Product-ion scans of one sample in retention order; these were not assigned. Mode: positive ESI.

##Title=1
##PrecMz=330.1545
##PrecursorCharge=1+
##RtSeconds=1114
n;MZ;Int.
1;186.0596;999
2;207.1804;143
3;219.2226;60
4;237.3014;65
5;255.2534;98
6;258.0796;208
7;269.9973;405
8;273.0657;42
9;312.3228;154
10;313.2126;202

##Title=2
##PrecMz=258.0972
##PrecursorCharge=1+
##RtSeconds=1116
n;MZ;Int.
1;83.0551;75
2;112.0748;111
3;153.1395;87
4;172.1040;111
5;183.0887;112
6;185.0795;84
7;186.0829;279
8;190.0917;198
9;199.1544;162
10;214.2524;105
11;215.2698;74
12;216.1621;85
13;240.0501;723
14;241.1334;999

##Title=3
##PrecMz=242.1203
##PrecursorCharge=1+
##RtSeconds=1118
n;MZ;Int.
1;156.1794;97
2;165.1244;103
3;168.1077;91
4;178.2183;96
5;180.1075;59
6;182.1224;999
7;183.1176;333
8;189.1123;47
9;196.0648;100
10;200.0470;563
11;206.9908;69
12;214.1041;250
13;224.1996;552
14;225.1976;251

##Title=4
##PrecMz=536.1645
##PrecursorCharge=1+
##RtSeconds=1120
n;MZ;Int.
1;147.0658;197
2;149.0450;334
3;221.0845;130
4;223.0638;87
5;281.0512;999
6;299.0620;413
7;326.9661;137
8;341.0180;158
9;344.9767;108
10;359.0287;62
11;415.0371;430

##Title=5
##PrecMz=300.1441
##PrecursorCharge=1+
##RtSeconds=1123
n;MZ;Int.
1;83.0190;91
2;111.0971;151
3;208.0219;114
4;240.0883;291
5;241.7895;92
6;243.1959;294
7;245.2796;94
8;254.0889;194
9;255.2290;108
10;256.1050;116
11;264.3134;307
12;282.0491;999
13;283.2096;573
14;284.2320;91

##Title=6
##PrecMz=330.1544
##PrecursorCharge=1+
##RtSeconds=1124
n;MZ;Int.
1;73.0771;59
2;186.1178;999
3;207.1093;144
4;238.2370;48
5;254.1777;53
6;256.2879;49
7;258.1903;252
8;269.2282;146
9;270.3074;191
10;272.0320;57
11;273.1483;50
12;311.2869;87
13;312.3461;248
14;313.3273;43

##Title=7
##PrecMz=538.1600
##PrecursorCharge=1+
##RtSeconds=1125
n;MZ;Int.
1;147.0655;298
2;149.0448;550
3;151.0415;137
4;221.0843;147
5;281.0510;864
6;282.0513;398
7;283.0482;999
8;299.0612;353
9;300.0623;179
10;301.0588;426
11;328.9632;178
12;343.0148;194
13;346.9733;135
14;417.0347;739

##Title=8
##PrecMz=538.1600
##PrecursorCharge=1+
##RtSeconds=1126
n;MZ;Int.
1;281.0440;100
2;282.0286;40
3;282.9707;119
4;504.2402;35
5;505.0440;422
6;521.0383;999

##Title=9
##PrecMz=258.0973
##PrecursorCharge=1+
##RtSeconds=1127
n;MZ;Int.
1;83.1120;172
2;97.0110;164
3;105.9350;94
4;112.1414;100
5;132.1622;82
6;156.1675;95
7;198.2190;130
8;201.2055;139
9;216.1657;151
10;223.2564;104
11;226.1429;217
12;240.1011;999
13;241.0815;397
14;245.8190;90

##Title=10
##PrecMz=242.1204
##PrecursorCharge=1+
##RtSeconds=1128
n;MZ;Int.
1;103.0952;82
2;106.0202;77
3;142.1642;70
4;165.1591;82
5;182.0284;999
6;183.0729;407
7;198.2166;77
8;199.1925;47
9;200.1780;300
10;201.1286;53
11;206.2510;131
12;214.0499;83
13;224.1870;934
14;225.1166;151

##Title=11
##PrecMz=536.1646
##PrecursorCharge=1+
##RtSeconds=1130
n;MZ;Int.
1;147.0655;202
2;149.0447;323
3;221.0840;134
4;223.0634;86
5;281.0509;999
6;299.0615;407
7;326.9658;135
8;341.0173;152
9;344.9763;99
10;359.0281;73
11;415.0365;434

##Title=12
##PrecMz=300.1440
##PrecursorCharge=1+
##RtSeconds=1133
n;MZ;Int.
1;106.0871;202
2;124.0461;87
3;127.0630;92
4;129.0882;135
5;137.0134;58
6;168.0954;68
7;181.1280;78
8;214.1870;104
9;242.1022;342
10;256.2527;50
11;259.0920;68
12;264.0626;109
13;282.1202;686
14;283.2117;999

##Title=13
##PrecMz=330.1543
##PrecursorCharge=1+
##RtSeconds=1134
n;MZ;Int.
1;185.2173;59
2;186.0742;999
3;207.1639;290
4;217.0901;64
5;227.2088;71
6;237.1656;87
7;258.2164;73
8;261.7069;90
9;268.1602;290
10;269.1675;65
11;270.2961;270
12;311.3291;296
13;312.3415;263
14;313.2490;162

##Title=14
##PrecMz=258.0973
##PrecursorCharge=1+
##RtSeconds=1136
n;MZ;Int.
1;109.1280;178
2;130.9629;239
3;157.0795;149
4;183.2230;309
5;184.1195;323
6;186.1083;257
7;199.0363;176
8;200.1447;225
9;201.0742;223
10;214.1028;160
11;216.7790;288
12;229.1645;305
13;240.1523;668
14;241.1768;999

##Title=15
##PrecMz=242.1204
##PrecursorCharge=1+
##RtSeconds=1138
n;MZ;Int.
1;124.0307;64
2;156.1397;112
3;165.1446;90
4;169.2183;58
5;170.1125;79
6;182.1335;999
7;183.1265;341
8;184.1086;114
9;196.1770;68
10;197.1443;49
11;200.1146;173
12;214.1180;156
13;224.0542;613
14;225.2533;306

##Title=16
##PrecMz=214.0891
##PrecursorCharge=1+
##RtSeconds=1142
n;MZ;Int.
1;98.9942;156
2;108.0753;66
3;136.9414;74
4;141.1860;152
5;153.9429;489
6;155.0982;183
7;156.1415;100
8;157.1139;357
9;157.8966;239
10;172.8909;107
11;179.1619;165
12;186.1192;279
13;196.1057;999
14;197.1903;585

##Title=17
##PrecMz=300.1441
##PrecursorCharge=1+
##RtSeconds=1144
n;MZ;Int.
1;98.1215;68
2;125.1501;145
3;159.0881;80
4;188.1310;79
5;189.9657;62
6;205.9727;53
7;210.1738;161
8;240.0746;428
9;242.0485;241
10;245.0632;164
11;254.1862;136
12;282.2933;890
13;283.0763;999
14;283.6859;132

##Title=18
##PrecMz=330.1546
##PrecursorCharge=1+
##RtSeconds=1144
n;MZ;Int.
1;145.0861;295
2;186.0714;999
3;207.2056;118
4;237.2918;86
5;255.2826;210
6;256.2843;81
7;258.0958;156
8;267.1443;56
9;268.3087;322
10;270.0314;473
11;272.2058;119
12;311.2365;307
13;312.2706;342
14;313.3495;96

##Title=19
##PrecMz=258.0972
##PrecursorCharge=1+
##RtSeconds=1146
n;MZ;Int.
1;144.0365;305
2;158.1348;121
3;167.0542;185
4;172.1669;123
5;177.1642;126
6;184.1056;163
7;186.1234;235
8;199.2569;245
9;200.9832;196
10;212.1044;133
11;216.1528;400
12;230.0918;271
13;240.2703;400
14;241.0914;999

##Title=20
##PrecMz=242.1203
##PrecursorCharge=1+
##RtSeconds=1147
n;MZ;Int.
1;83.0997;93
2;142.1063;74
3;156.1497;118
4;165.2049;170
5;176.0831;51
6;182.0587;999
7;183.1447;495
8;184.0475;145
9;199.2038;57
10;200.1440;641
11;206.2443;83
12;214.1004;107
13;224.2450;356
14;225.1325;72

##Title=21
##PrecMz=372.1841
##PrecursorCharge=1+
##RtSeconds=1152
n;MZ;Int.
1;128.9996;164
2;159.1707;164
3;186.0284;648
4;187.1410;209
5;228.0804;146
6;242.1749;136
7;256.8624;146
8;259.1557;133
9;260.2121;342
10;314.2035;228
11;353.3524;369
12;354.2614;753
13;355.3613;999
14;356.1920;281

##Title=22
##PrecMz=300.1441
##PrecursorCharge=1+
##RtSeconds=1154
n;MZ;Int.
1;123.0753;82
2;186.1902;135
3;190.2308;77
4;198.2243;151
5;205.9492;96
6;225.0468;100
7;239.9485;76
8;241.0683;91
9;242.0331;96
10;245.0128;138
11;265.1524;61
12;267.1951;57
13;282.3242;776
14;283.1886;999

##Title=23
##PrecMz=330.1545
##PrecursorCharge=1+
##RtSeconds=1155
n;MZ;Int.
1;145.0851;286
2;186.1221;999
3;207.0085;136
4;215.1216;88
5;237.2741;101
6;258.2419;102
7;268.2152;482
8;269.2945;77
9;270.2479;336
10;271.9652;294
11;273.9915;68
12;311.2449;247
13;312.1947;291
14;313.2328;215

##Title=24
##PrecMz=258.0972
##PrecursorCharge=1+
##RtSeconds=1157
n;MZ;Int.
1;86.0903;161
2;106.1416;210
3;168.0919;258
4;170.8709;150
5;185.0797;129
6;198.0692;588
7;200.0576;399
8;200.9940;382
9;212.1133;246
10;216.1715;159
11;217.1863;397
12;223.2142;232
13;241.0671;999
14;248.0991;266

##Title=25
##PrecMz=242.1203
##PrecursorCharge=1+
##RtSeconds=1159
n;MZ;Int.
1;56.9184;39
2;111.1448;87
3;114.0744;38
4;137.0190;51
5;141.1769;37
6;156.0796;59
7;165.1945;187
8;168.0180;34
9;178.2150;76
10;182.0379;999
11;183.1655;648
12;184.2222;42
13;200.1809;386
14;224.1551;414

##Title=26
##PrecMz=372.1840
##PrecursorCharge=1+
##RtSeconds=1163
n;MZ;Int.
1;159.1811;196
2;186.0633;747
3;187.1260;275
4;256.7506;311
5;269.3393;288
6;283.2914;474
7;304.1279;189
8;312.2007;208
9;314.2969;166
10;330.3932;184
11;353.2818;347
12;354.2137;972
13;355.2592;999
14;356.0880;273

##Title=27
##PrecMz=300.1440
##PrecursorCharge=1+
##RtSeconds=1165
n;MZ;Int.
1;168.0974;183
2;180.0802;97
3;215.9771;115
4;225.2526;162
5;226.2452;44
6;238.1090;117
7;239.2124;111
8;240.9504;97
9;259.1454;219
10;265.0331;113
11;275.8588;68
12;281.2967;99
13;282.2544;999
14;283.2280;813

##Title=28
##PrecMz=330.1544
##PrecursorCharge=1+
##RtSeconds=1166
n;MZ;Int.
1;73.0941;98
2;144.9632;171
3;185.9739;999
4;207.2302;230
5;213.2074;97
6;256.1765;120
7;258.1021;206
8;268.2915;246
9;269.2182;97
10;270.2039;473
11;272.1703;120
12;311.2849;173
13;312.3328;410
14;313.1454;126

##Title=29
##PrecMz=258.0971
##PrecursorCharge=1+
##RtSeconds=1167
n;MZ;Int.
1;80.9976;390
2;90.0061;147
3;103.0002;172
4;168.1843;104
5;186.0668;552
6;190.0998;110
7;197.1188;169
8;198.1106;426
9;199.1877;297
10;212.0127;370
11;230.0170;127
12;239.1148;287
13;240.0920;999
14;241.0945;514

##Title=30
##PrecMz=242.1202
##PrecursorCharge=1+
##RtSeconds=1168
n;MZ;Int.
1;100.0869;84
2;126.9978;60
3;149.0413;78
4;154.0881;58
5;156.1205;110
6;165.1574;62
7;178.1263;131
8;182.1556;999
9;183.1283;404
10;184.1664;229
11;199.8405;318
12;206.1520;84
13;214.2729;63
14;224.1618;339

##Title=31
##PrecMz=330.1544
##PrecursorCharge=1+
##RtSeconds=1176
n;MZ;Int.
1;130.1368;109
2;145.1246;306
3;186.0724;999
4;207.2318;173
5;213.1681;78
6;238.2569;80
7;256.2738;95
8;258.1926;130
9;270.2555;504
10;272.2194;118
11;273.2463;89
12;311.2182;249
13;312.2452;435
14;313.2719;97

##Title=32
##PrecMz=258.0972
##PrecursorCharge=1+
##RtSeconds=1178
n;MZ;Int.
1;83.0940;378
2;95.1132;169
3;122.9259;340
4;167.0104;117
5;168.0277;142
6;169.2210;226
7;173.2208;174
8;185.9878;680
9;197.9728;331
10;199.0033;400
11;201.0143;931
12;222.1225;999
13;226.0630;223
14;241.2632;892

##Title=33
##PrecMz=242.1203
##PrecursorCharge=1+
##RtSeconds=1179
n;MZ;Int.
1;100.0816;34
2;106.1010;53
3;121.0813;48
4;136.9290;34
5;140.1416;56
6;154.1656;78
7;168.1807;41
8;182.0107;999
9;182.9733;165
10;200.2054;371
11;203.9546;31
12;210.0811;36
13;224.1353;216
14;225.1676;42

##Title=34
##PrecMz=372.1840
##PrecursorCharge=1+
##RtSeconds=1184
n;MZ;Int.
1;147.0855;158
2;159.1224;187
3;186.1219;629
4;187.1477;277
5;260.2172;412
6;311.3701;181
7;312.2923;329
8;316.1828;156
9;328.3102;136
10;329.2087;200
11;353.2483;144
12;354.4252;999
13;355.2642;782
14;356.0162;281

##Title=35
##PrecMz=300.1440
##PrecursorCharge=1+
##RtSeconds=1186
n;MZ;Int.
1;94.9998;72
2;106.0174;127
3;180.9991;36
4;183.0725;46
5;189.1477;85
6;199.1957;114
7;226.1454;76
8;228.1167;56
9;240.1243;136
10;254.1528;45
11;255.9974;63
12;258.1794;93
13;282.1708;350
14;283.3113;999

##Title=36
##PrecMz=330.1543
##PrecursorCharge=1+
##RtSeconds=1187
n;MZ;Int.
1;145.0892;392
2;186.0863;999
3;187.1049;79
4;207.1773;137
5;238.1033;66
6;256.2319;186
7;258.1123;108
8;262.3192;59
9;268.2503;328
10;269.3027;85
11;270.2190;435
12;311.1246;237
13;312.2161;332
14;313.1699;121

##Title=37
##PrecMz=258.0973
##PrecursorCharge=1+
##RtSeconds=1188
n;MZ;Int.
1;90.1203;144
2;94.0567;107
3;161.0013;116
4;168.1723;255
5;183.1338;267
6;184.1588;208
7;187.2380;141
8;198.1718;547
9;200.8412;140
10;213.0130;209
11;222.8970;121
12;239.0642;296
13;240.1718;999
14;241.1223;532

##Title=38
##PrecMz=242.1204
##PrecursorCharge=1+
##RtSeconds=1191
n;MZ;Int.
1;154.0843;57
2;165.1400;254
3;167.1452;98
4;169.9500;76
5;182.1332;999
6;183.1098;431
7;196.2488;159
8;200.1055;395
9;206.1340;142
10;207.2617;72
11;214.1759;77
12;223.1075;127
13;224.2042;641
14;225.1882;326

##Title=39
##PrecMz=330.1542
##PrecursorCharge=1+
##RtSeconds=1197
n;MZ;Int.
1;73.0586;129
2;145.1385;246
3;186.0098;999
4;207.1776;85
5;238.2257;89
6;255.2061;83
7;256.2029;111
8;258.1800;222
9;268.3153;364
10;269.3087;183
11;270.2300;509
12;307.2843;111
13;311.1573;236
14;312.2624;291

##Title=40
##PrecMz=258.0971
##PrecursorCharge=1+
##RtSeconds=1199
n;MZ;Int.
1;99.0985;133
2;147.0567;180
3;186.0756;170
4;196.2005;206
5;197.1479;121
6;198.0938;708
7;216.0121;153
8;216.8618;124
9;221.9704;314
10;229.1315;394
11;230.2761;258
12;239.0750;251
13;240.0793;999
14;241.1369;772

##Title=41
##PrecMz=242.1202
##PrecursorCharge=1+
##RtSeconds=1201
n;MZ;Int.
1;165.0232;58
2;182.1586;999
3;183.1680;410
4;184.1885;88
5;200.0566;169
6;224.0457;214
7;225.2178;220

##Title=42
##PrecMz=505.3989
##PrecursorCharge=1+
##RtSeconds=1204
n;MZ;Int.
1;252.9175;186
2;361.1359;196
3;385.1255;317
4;387.1533;464
5;390.1781;206
6;392.7323;192
7;445.2032;238
8;447.1051;677
9;447.9377;249
10;469.1575;299
11;487.2090;674
12;488.2759;549
13;496.7951;999
14;497.3960;523

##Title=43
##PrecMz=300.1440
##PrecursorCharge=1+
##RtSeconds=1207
n;MZ;Int.
1;159.1807;58
2;165.0615;61
3;180.0900;63
4;209.2657;373
5;225.2002;197
6;235.2130;56
7;242.0964;100
8;243.0980;79
9;256.0562;135
10;257.9295;62
11;258.8804;109
12;263.9240;181
13;282.1620;999
14;283.1819;566

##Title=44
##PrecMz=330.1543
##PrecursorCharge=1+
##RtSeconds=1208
n;MZ;Int.
1;145.1024;273
2;186.0202;999
3;196.9875;50
4;207.0066;189
5;237.3020;61
6;255.2100;89
7;258.0854;98
8;268.2633;266
9;270.2645;328
10;271.2755;58
11;272.1929;118
12;311.3092;143
13;312.1758;318
14;313.1646;59

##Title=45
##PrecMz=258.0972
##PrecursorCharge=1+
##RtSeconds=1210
n;MZ;Int.
1;88.9651;75
2;97.0960;229
3;130.1348;114
4;142.1530;120
5;183.1824;443
6;186.1004;106
7;187.1367;256
8;198.0704;102
9;198.9565;145
10;217.1436;127
11;228.1510;395
12;240.1367;611
13;241.1942;745
14;258.0982;999

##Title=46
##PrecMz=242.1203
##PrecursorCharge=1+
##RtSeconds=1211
n;MZ;Int.
1;95.1137;62
2;124.1067;32
3;143.1655;57
4;153.1064;48
5;170.9829;96
6;180.1392;100
7;182.0473;999
8;183.1581;452
9;184.1754;76
10;200.1537;520
11;214.1408;86
12;223.2227;56
13;224.1310;375
14;225.2204;240

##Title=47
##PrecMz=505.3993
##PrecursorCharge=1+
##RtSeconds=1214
n;MZ;Int.
1;151.1157;180
2;385.1471;167
3;387.1510;226
4;389.1478;153
5;414.9669;147
6;445.2402;448
7;446.8982;330
8;462.0078;190
9;469.0370;117
10;469.8303;155
11;487.4254;645
12;488.3246;168
13;496.7242;999
14;497.4364;595

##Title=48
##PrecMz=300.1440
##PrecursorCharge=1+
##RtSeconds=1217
n;MZ;Int.
1;92.9337;171
2;128.0808;107
3;189.0188;145
4;198.9178;80
5;213.1843;85
6;222.1972;251
7;225.8631;277
8;240.2866;999
9;243.0290;265
10;255.1392;142
11;270.2884;370
12;281.3085;227
13;282.3514;786
14;283.2121;650

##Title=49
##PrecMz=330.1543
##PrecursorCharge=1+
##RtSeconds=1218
n;MZ;Int.
1;145.0985;353
2;186.1056;999
3;207.1294;258
4;237.2775;107
5;238.1514;87
6;255.1542;95
7;256.2030;94
8;258.1112;138
9;268.3025;222
10;270.2416;505
11;272.1910;173
12;311.2511;246
13;312.2623;237
14;313.1402;108

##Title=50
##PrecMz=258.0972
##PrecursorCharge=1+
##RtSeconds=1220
n;MZ;Int.
1;57.0242;101
2;109.0511;78
3;122.9979;93
4;145.9983;97
5;183.1537;225
6;198.1566;101
7;198.9727;275
8;201.1406;112
9;215.2006;74
10;216.0609;86
11;227.0726;90
12;239.2892;157
13;240.1970;999
14;241.2325;383

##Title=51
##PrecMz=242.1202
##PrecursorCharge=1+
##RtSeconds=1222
n;MZ;Int.
1;101.1136;34
2;156.0810;56
3;168.1334;102
4;170.1718;56
5;172.0370;33
6;182.1020;999
7;183.0910;469
8;184.1487;79
9;199.9803;301
10;206.2650;147
11;207.0904;59
12;215.2528;33
13;224.1676;332
14;225.1757;98

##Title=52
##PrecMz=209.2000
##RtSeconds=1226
n;MZ;Int.
1;139.1297;156
2;149.0152;999
3;153.1786;34
4;166.2112;39
5;167.0895;460
6;182.1960;187
7;191.0785;814

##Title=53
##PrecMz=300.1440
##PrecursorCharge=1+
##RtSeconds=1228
n;MZ;Int.
1;106.0567;43
2;168.1123;70
3;171.1992;42
4;225.1873;138
5;226.2273;66
6;231.9357;65
7;240.1766;204
8;240.8633;103
9;242.1660;202
10;243.0648;104
11;243.7808;72
12;257.2316;122
13;282.1919;711
14;283.2843;999

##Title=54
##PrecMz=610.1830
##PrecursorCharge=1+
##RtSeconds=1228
n;MZ;Int.
1;147.0658;67
2;149.0450;124
3;221.0846;339
4;239.0951;70
5;266.9993;158
6;281.0514;229
7;285.0099;162
8;299.0620;103
9;326.9661;35
10;355.0703;999
11;400.9852;162
12;415.0371;103
13;418.9956;32

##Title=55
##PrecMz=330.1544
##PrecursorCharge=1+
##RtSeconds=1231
n;MZ;Int.
1;145.1311;76
2;173.0914;23
3;175.1869;20
4;186.0396;346
5;207.1751;78
6;258.2358;65
7;268.2621;71
8;269.3204;27
9;270.2539;107
10;273.2112;26
11;311.2987;86
12;312.2789;96
13;313.2520;48
14;330.1536;999

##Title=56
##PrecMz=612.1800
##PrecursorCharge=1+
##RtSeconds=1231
n;MZ;Int.
1;149.0448;174
2;221.0843;374
3;223.0808;178
4;266.9988;152
5;268.9965;109
6;281.0511;224
7;283.0483;149
8;285.0095;149
9;287.0066;117
10;355.0701;584
11;356.0704;363
12;357.0676;999
13;402.9826;214
14;417.0349;140

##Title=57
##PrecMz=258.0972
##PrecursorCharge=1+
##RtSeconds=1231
n;MZ;Int.
1;85.1221;475
2;133.9771;295
3;161.1467;371
4;183.2327;550
5;198.0336;596
6;198.9496;602
7;201.0550;549
8;213.0383;195
9;215.9223;551
10;217.0338;465
11;221.0271;521
12;240.1236;640
13;241.1140;999
14;248.8105;233

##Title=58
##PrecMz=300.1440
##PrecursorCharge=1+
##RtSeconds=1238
n;MZ;Int.
1;139.1132;57
2;180.0901;234
3;200.1554;63
4;217.1884;82
5;239.2045;81
6;239.9042;118
7;242.2430;134
8;244.0887;52
9;257.0800;87
10;264.2517;53
11;265.1772;224
12;270.9911;60
13;282.0966;676
14;283.1774;999

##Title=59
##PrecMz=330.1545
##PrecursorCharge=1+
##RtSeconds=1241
n;MZ;Int.
1;145.1542;336
2;186.0312;999
3;207.1317;228
4;213.1272;59
5;227.2085;46
6;237.1074;60
7;256.3010;126
8;258.1227;160
9;268.1822;149
10;269.2477;163
11;272.1075;62
12;311.1838;359
13;312.2554;223
14;313.1707;130

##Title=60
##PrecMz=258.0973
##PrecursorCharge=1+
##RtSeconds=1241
n;MZ;Int.
1;83.0614;128
2;89.9812;290
3;117.1060;130
4;140.9055;101
5;186.2302;202
6;197.1238;104
7;197.9825;499
8;201.0582;379
9;213.2381;160
10;216.1718;359
11;223.0386;162
12;223.9542;87
13;240.0990;999
14;241.1059;520

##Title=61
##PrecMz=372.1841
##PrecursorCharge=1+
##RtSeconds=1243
n;MZ;Int.
1;186.0135;748
2;259.2014;220
3;260.2611;270
4;283.2247;237
5;295.1957;265
6;304.1071;162
7;311.3775;196
8;314.1950;233
9;329.2162;178
10;330.3600;169
11;353.2236;411
12;354.1324;510
13;355.2000;999
14;356.0727;173

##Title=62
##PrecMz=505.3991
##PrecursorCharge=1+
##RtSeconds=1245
n;MZ;Int.
1;331.2900;138
2;357.2196;111
3;384.9274;191
4;387.3575;230
5;388.8640;144
6;445.1948;243
7;447.2974;130
8;448.2034;144
9;463.3782;152
10;469.5422;140
11;487.3286;577
12;488.3562;138
13;496.8618;999
14;497.7033;124

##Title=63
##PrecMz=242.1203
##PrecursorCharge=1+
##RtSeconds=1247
n;MZ;Int.
1;57.9789;73
2;74.0753;68
3;95.0849;44
4;111.9650;78
5;141.9915;80
6;155.1602;111
7;158.1180;46
8;165.2053;74
9;170.1231;91
10;182.1357;999
11;183.1457;538
12;200.1190;359
13;224.0713;676
14;225.2211;380

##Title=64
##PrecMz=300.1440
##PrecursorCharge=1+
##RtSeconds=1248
n;MZ;Int.
1;114.1134;126
2;142.1510;81
3;168.0721;346
4;206.0677;113
5;211.7748;79
6;213.1414;122
7;225.1143;99
8;232.2037;153
9;245.0757;151
10;269.9904;154
11;271.1557;264
12;272.2899;80
13;282.2249;862
14;283.1141;999

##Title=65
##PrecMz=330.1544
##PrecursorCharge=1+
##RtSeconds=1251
n;MZ;Int.
1;145.1695;520
2;157.0048;82
3;186.1437;999
4;207.1351;260
5;213.2548;76
6;238.1474;129
7;258.1490;265
8;268.2757;414
9;269.3310;103
10;270.1638;414
11;272.0504;120
12;311.1862;368
13;312.2964;431
14;313.0740;149

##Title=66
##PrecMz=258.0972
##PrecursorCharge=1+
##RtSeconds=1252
n;MZ;Int.
1;97.1221;160
2;109.1091;201
3;168.0808;179
4;186.1730;260
5;198.1599;200
6;199.0018;96
7;200.0789;221
8;201.1321;316
9;210.1946;234
10;211.2495;109
11;216.1503;206
12;229.9379;201
13;240.1757;376
14;241.1845;999

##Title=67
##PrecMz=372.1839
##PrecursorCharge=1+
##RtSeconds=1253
n;MZ;Int.
1;186.0577;660
2;187.0669;210
3;242.2078;222
4;256.9495;353
5;259.2929;245
6;268.2602;255
7;269.1716;375
8;283.1114;366
9;300.2085;253
10;312.1195;243
11;330.2823;365
12;353.2039;385
13;354.2251;999
14;355.2724;301

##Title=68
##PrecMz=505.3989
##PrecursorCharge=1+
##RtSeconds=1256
n;MZ;Int.
1;385.3798;99
2;387.1256;191
3;389.0936;174
4;445.2747;101
5;446.3885;233
6;447.2877;211
7;448.0478;107
8;449.4156;146
9;459.3191;150
10;461.5383;123
11;487.3961;999
12;488.4512;415
13;496.8138;975
14;497.4782;740

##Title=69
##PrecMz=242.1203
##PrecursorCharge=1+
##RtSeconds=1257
n;MZ;Int.
1;110.1124;65
2;127.1206;70
3;165.0701;122
4;181.2131;104
5;182.1060;999
6;183.1321;503
7;185.0549;137
8;186.0705;74
9;197.1232;81
10;200.2350;621
11;214.2563;121
12;223.1819;65
13;224.1985;597
14;225.2864;106

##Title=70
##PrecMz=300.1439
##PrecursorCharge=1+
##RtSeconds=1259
n;MZ;Int.
1;155.0700;54
2;167.9832;124
3;190.0241;113
4;200.9812;116
5;206.1911;61
6;225.0537;103
7;232.1064;228
8;239.2884;42
9;245.0259;115
10;253.1281;44
11;272.0083;47
12;281.2812;42
13;282.1541;999
14;283.2334;506

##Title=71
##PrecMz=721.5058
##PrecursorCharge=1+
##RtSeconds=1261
n;MZ;Int.
1;101.9916;868
2;111.9503;831
3;244.1664;904
4;266.1232;868
5;325.0772;966
6;327.7874;852
7;339.1841;725
8;364.3138;831
9;382.3451;857
10;435.1968;812
11;464.3031;993
12;517.8790;899
13;654.2879;999
14;660.9001;874

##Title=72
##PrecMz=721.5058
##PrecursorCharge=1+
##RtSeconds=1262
n;MZ;Int.
1;574.4885;200
2;602.9850;215
3;604.0609;310
4;605.1467;362
5;606.3381;214
6;653.4982;286
7;661.5792;358
8;662.6354;195
9;663.4109;999
10;683.1903;426
11;685.4163;542
12;703.5372;443
13;704.4954;768
14;706.3876;257

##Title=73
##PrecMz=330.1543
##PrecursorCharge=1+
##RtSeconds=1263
n;MZ;Int.
1;73.0341;126
2;145.0457;371
3;186.0835;999
4;207.1389;223
5;237.2546;113
6;255.2494;130
7;256.3196;92
8;258.1655;87
9;261.9082;97
10;270.2856;351
11;272.1121;122
12;311.2515;281
13;312.0500;476
14;313.1599;149

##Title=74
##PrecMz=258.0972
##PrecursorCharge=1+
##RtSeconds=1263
n;MZ;Int.
1;168.0366;127
2;170.9371;113
3;181.9889;111
4;183.0948;151
5;186.2379;179
6;198.1069;244
7;199.1740;148
8;201.0673;189
9;216.1209;231
10;217.0692;99
11;228.1690;97
12;230.2538;242
13;240.2597;999
14;241.2739;944

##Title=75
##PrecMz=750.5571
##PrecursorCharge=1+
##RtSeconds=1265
n;MZ;Int.
1;634.5179;174
2;635.1248;251
3;663.4767;749
4;664.5736;212
5;680.3850;157
6;682.5477;267
7;692.4730;436
8;693.4207;243
9;708.5292;225
10;714.6926;414
11;715.4250;297
12;732.0251;999
13;732.8388;531
14;733.6404;666

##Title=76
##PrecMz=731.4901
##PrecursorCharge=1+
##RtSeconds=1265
n;MZ;Int.
1;439.2041;39
2;495.2659;451
3;551.3288;714
4;607.3915;479
5;663.4533;102
6;712.4905;52
7;731.4971;999

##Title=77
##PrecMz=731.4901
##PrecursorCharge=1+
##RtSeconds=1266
n;MZ;Int.
1;663.3866;999
2;713.5970;44

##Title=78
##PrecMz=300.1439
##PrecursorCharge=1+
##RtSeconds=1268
n;MZ;Int.
1;87.0934;220
2;123.1068;185
3;149.0469;153
4;194.2241;94
5;239.1839;121
6;240.0528;357
7;240.7985;117
8;248.8472;92
9;255.0388;309
10;264.1549;213
11;265.1720;161
12;272.2016;177
13;282.2294;582
14;283.2090;999

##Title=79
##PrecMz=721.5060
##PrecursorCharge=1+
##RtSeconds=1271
n;MZ;Int.
1;255.0612;196
2;344.2334;182
3;409.2271;227
4;507.4758;201
5;527.4123;198
6;574.8351;205
7;636.5356;470
8;661.5684;590
9;663.2996;999
10;675.6646;495
11;684.2108;178
12;685.3878;524
13;703.2986;406
14;704.3694;211

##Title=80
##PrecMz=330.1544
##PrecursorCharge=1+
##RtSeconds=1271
n;MZ;Int.
1;73.0867;88
2;143.0278;138
3;144.0862;71
4;145.1202;201
5;186.0880;999
6;207.2114;152
7;238.1959;95
8;256.2785;166
9;258.0965;146
10;268.1659;581
11;270.2011;533
12;311.2723;251
13;312.2919;402
14;313.3776;63

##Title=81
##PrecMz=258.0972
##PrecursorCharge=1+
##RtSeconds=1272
n;MZ;Int.
1;90.1012;99
2;106.0996;92
3;136.9971;190
4;156.2013;86
5;181.1038;90
6;181.9837;78
7;198.1130;608
8;198.9748;179
9;212.1189;281
10;216.9713;190
11;226.2378;128
12;228.1043;383
13;240.1829;999
14;241.1943;481

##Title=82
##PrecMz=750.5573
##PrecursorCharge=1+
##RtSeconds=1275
n;MZ;Int.
1;334.1248;820
2;579.3194;803
3;587.5411;999
4;671.0842;825

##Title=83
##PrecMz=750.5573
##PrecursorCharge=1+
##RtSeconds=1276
n;MZ;Int.
1;390.3447;175
2;632.6271;150
3;634.9437;202
4;662.9789;140
5;682.5032;289
6;691.1107;265
7;692.2816;605
8;693.1572;312
9;707.4888;498
10;714.3175;237
11;715.4658;471
12;731.9021;375
13;732.5878;536
14;733.3884;999

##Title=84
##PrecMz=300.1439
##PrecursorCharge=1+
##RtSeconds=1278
n;MZ;Int.
1;97.1183;50
2;123.0483;36
3;138.1021;43
4;240.1191;81
5;244.0605;76
6;245.1723;38
7;254.1314;54
8;255.2441;126
9;282.2047;607
10;283.2811;999
11;283.9944;78
12;286.3038;56

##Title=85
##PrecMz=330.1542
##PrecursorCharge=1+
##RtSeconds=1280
n;MZ;Int.
1;143.0699;103
2;145.1700;252
3;185.9969;999
4;207.1607;161
5;238.2327;102
6;256.1640;72
7;258.0388;96
8;261.9707;80
9;268.2965;218
10;270.2001;265
11;272.1806;174
12;294.0194;81
13;311.1345;247
14;312.1790;267

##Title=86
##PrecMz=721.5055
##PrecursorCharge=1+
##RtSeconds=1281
n;MZ;Int.
1;373.1083;253
2;603.1785;218
3;604.0422;182
4;604.9818;252
5;636.4543;585
6;653.3704;552
7;661.5513;594
8;663.4541;754
9;685.4467;623
10;694.3903;307
11;702.5205;178
12;703.4988;999
13;704.5411;893
14;711.6057;205

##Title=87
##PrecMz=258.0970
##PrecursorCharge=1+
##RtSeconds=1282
n;MZ;Int.
1;109.0885;118
2;181.1019;66
3;184.9155;90
4;188.0821;60
5;195.2038;154
6;197.2040;284
7;198.1316;518
8;199.0843;210
9;201.2513;160
10;202.2393;214
11;213.1077;325
12;222.1899;118
13;239.1228;283
14;241.2142;999

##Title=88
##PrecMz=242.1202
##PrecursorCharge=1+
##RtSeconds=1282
n;MZ;Int.
1;127.1325;97
2;137.9798;55
3;143.1301;91
4;165.2035;253
5;170.0722;78
6;171.0644;118
7;178.1949;45
8;182.0206;999
9;183.1693;393
10;184.1823;131
11;186.1925;50
12;196.2061;88
13;200.1631;586
14;225.2231;193

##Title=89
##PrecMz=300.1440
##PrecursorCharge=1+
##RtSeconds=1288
n;MZ;Int.
1;180.1637;66
2;198.2134;71
3;206.2285;124
4;225.1647;95
5;226.0339;95
6;233.1690;211
7;240.2115;254
8;240.9182;67
9;242.1507;339
10;258.2677;185
11;269.8141;99
12;282.2571;829
13;283.2795;999
14;290.7910;377

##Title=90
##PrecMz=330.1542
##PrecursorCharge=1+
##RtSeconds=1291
n;MZ;Int.
1;73.1013;142
2;186.0414;999
3;207.1175;141
4;213.1682;72
5;238.2887;74
6;258.1031;173
7;262.1264;98
8;268.1960;383
9;269.2797;215
10;270.2366;558
11;272.0984;59
12;311.3018;328
13;312.2596;559
14;313.3065;60

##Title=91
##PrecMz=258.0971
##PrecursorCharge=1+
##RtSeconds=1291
n;MZ;Int.
1;59.0763;111
2;117.0997;63
3;134.0180;181
4;181.1021;61
5;183.2080;276
6;197.1340;92
7;199.1083;186
8;200.0016;167
9;200.9617;287
10;212.1803;178
11;215.9422;170
12;240.1680;999
13;241.1144;736
14;258.1010;580

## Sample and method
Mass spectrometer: LTQ Velos ETD
Sample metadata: run type: blank; method: lipidomics LC-MS/MS positive mode
Dataset: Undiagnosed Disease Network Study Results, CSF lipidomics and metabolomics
